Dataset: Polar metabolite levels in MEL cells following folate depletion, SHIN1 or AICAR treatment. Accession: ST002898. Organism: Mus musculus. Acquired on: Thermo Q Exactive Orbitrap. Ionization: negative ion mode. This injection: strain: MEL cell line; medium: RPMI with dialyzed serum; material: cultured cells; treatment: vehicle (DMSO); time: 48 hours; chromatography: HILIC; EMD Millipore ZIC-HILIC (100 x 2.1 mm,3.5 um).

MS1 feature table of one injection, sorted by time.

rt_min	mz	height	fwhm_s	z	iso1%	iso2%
17.97	508.835	3.7e5	23	-	-	-
17.97	228.941	3.3e5	28	-	-	-
17.97	688.766	3.2e5	13	-	-	-
17.97	938.678	3.2e5	16	-	-	-
17.97	808.061	3.0e5	11	-	-	-
17.97	865.376	2.9e5	6	-	-	-
17.97	621.286	2.7e5	14	2	98	-
17.97	694.265	2.5e5	14	2	125	-
17.97	830.052	2.4e5	9	-	-	-
17.97	122.963	2.3e5	18	-	-	-
17.97	588.299	2.1e5	11	2	91	-
17.97	732.428	2.1e5	13	-	-	-
17.97	99.009	1.9e5	9	-	-	-
17.97	514.818	1.9e5	13	-	-	-
17.97	356.903	1.8e5	17	-	-	-
17.97	100.982	1.8e5	26	-	-	-
17.97	186.972	1.5e5	24	-	-	-
17.97	190.955	1.3e5	27	-	-	-
17.97	162.905	1.0e5	20	-	-	-
17.97	507.333	1.0e5	20	-	-	-
17.97	100.219	9.9e4	18	-	-	-
17.97	122.973	8.7e4	16	-	-	-
17.99	145.983	7.5e5	28	-	-	-
17.99	852.712	5.3e5	13	-	-	-
17.99	885.697	4.3e5	11	1	37	-
17.99	724.087	3.5e5	17	-	-	-
17.99	674.269	2.9e5	13	2	109	-
17.99	747.247	2.1e5	10	2	125	-
17.99	991.661	2.0e5	9	-	-	-
17.99	958.676	1.8e5	14	-	-	-
17.99	336.889	1.8e5	24	-	-	-
17.99	168.961	1.5e5	21	-	-	-
17.99	768.741	1.5e5	7	-	-	-
17.99	141.981	1.4e5	31	-	-	-
17.99	568.303	1.1e5	13	-	-	-
17.99	462.337	7.6e4	11	-	-	-
17.99	778.064	7.4e4	9	-	-	-
17.99	332.900	7.0e4	10	-	-	-
18.01	779.733	7.9e5	14	1	30	-
18.01	162.967	3.7e5	27	-	-	-
18.01	162.954	2.8e5	14	-	-	-
18.01	641.282	2.5e5	14	2	86	-
18.01	727.251	2.1e5	13	2	77	-
18.01	662.775	2.0e5	17	-	-	-
18.01	880.694	1.8e5	9	-	-	-
18.01	124.001	1.5e5	11	-	-	-
18.01	780.235	1.4e5	7	-	-	-
18.01	395.865	8.1e4	13	-	-	-
18.01	376.881	7.6e4	11	-	-	-
18.01	229.025	6.7e4	10	-	-	-
18.04	946.667	8.6e5	14	1	19	-
18.04	461.836	7.7e5	14	-	-	-
18.04	409.356	6.5e5	14	-	-	-
18.04	376.370	4.6e5	16	-	-	-
18.04	302.890	4.0e5	14	-	-	-
18.04	754.734	3.7e5	11	-	-	-
18.04	860.698	2.7e5	7	-	-	-
18.04	694.091	1.8e5	7	-	-	-
18.04	670.761	1.8e5	17	-	-	-
18.04	893.684	1.6e5	13	-	-	-
18.04	835.376	1.6e5	7	-	-	-
18.04	986.657	1.4e5	9	-	-	-
18.04	800.055	1.2e5	9	-	-	-
18.04	735.237	9.7e4	6	-	-	-
18.04	228.957	7.3e4	10	-	-	-
18.04	470.324	7.2e4	10	-	-	-
18.06	681.755	7.4e5	10	1	26	-
18.06	595.784	6.2e5	9	1	25	-
18.06	575.788	5.3e5	10	-	-	-
18.06	701.751	5.1e5	11	-	-	-
18.06	668.763	4.0e5	14	-	-	-
18.06	787.719	3.9e5	11	1	34	-
18.06	534.814	3.4e5	13	-	-	-
18.06	807.715	3.2e5	11	-	-	-
18.06	924.682	1.7e5	11	-	-	-
18.06	913.679	1.6e5	9	-	-	-
18.06	818.713	1.4e5	11	-	-	-
18.06	774.729	1.4e5	13	-	-	-
18.06	815.702	1.3e5	7	-	-	-
18.06	343.384	1.3e5	13	-	-	-
18.06	702.252	1.2e5	11	-	-	-
18.06	629.273	1.1e5	10	-	-	-
18.08	648.767	6.2e5	10	1	42	-
18.08	356.374	5.7e5	10	2	70	-
18.08	500.823	4.1e5	13	-	-	-
18.08	656.754	3.7e5	10	1	43	-
18.08	762.721	2.6e5	7	1	52	-
18.08	717.724	1.8e5	7	-	-	-
18.08	542.800	1.5e5	7	-	-	-
18.08	682.256	1.4e5	7	2	134	-
18.08	496.826	1.2e5	11	-	-	-
18.08	394.860	9.6e4	16	-	-	-
18.11	856.676	8.2e5	9	1	10	18
18.11	750.712	7.2e5	9	1	22	16
18.11	636.758	5.6e5	7	1	21	-
18.11	689.741	4.9e5	7	1	30	-
18.11	603.771	4.7e5	9	1	29	-
18.11	469.823	4.7e5	10	1	21	-
18.11	962.640	4.3e5	7	-	-	-
18.11	328.888	3.9e5	16	-	-	-
